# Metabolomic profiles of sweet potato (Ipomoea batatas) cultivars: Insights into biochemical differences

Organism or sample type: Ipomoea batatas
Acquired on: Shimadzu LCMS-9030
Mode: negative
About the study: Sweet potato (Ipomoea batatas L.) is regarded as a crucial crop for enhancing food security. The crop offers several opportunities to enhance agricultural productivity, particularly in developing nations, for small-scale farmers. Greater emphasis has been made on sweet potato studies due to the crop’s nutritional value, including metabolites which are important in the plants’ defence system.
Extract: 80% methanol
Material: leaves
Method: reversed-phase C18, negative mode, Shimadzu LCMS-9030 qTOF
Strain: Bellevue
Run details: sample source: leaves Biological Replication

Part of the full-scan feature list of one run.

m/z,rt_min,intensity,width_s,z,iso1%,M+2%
478.7901,11.76,8.8e2,14,-,-,-
410.8042,11.77,2.0e3,17,-,-,-
338.8679,11.77,1.4e3,4,-,-,-
470.8267,11.77,1.3e3,17,-,-,-
492.7723,11.77,1.2e3,19,-,-,-
306.8685,11.78,1.3e3,15,-,-,-
498.7845,11.78,1.2e3,17,-,-,-
309.8651,11.78,1.0e3,17,-,-,-
395.7825,11.79,8.9e2,19,-,-,-
340.8361,11.79,2.3e3,20,-,-,-
396.7892,11.79,1.5e3,16,-,-,-
456.7563,11.80,1.2e3,17,-,-,-
414.7552,11.80,1.1e3,15,-,-,-
326.8306,11.80,2.5e3,19,-,-,-
102.9483,11.80,1.3e3,15,-,-,-
408.7910,11.81,9.9e2,11,-,-,-
307.8572,11.81,2.2e3,28,-,-,-
342.8205,11.81,1.7e3,22,-,-,-
298.8351,11.81,2.3e3,18,-,-,-
484.8041,11.82,1.1e3,8,-,-,-
424.8196,11.82,1.0e3,1,-,-,-
352.8543,11.82,9.2e2,20,-,-,-
180.8995,11.82,2.0e3,24,-,-,-
262.8585,11.82,2.3e3,16,-,-,-
476.7770,11.83,1.3e3,12,-,-,-
252.8298,11.83,1.1e3,16,-,-,-
424.7843,11.83,2.4e3,17,-,-,-
264.8746,11.83,1.5e3,21,-,-,-
338.8637,11.84,1.3e3,2,-,-,-
376.8515,11.85,9.8e2,22,-,-,-
300.8327,11.85,1.0e3,19,-,-,-
386.8420,11.88,2.4e3,23,-,-,-
196.8874,11.91,1.8e3,23,-,-,-
310.8635,11.91,1.2e3,21,-,-,-
338.8602,11.96,1.0e3,3,-,-,-
196.8894,11.99,1.4e3,1,-,-,-
342.8208,11.99,9.8e2,1,-,-,-
196.8885,12.01,1.4e3,8,-,-,-
342.8213,12.06,9.3e2,3,-,-,-
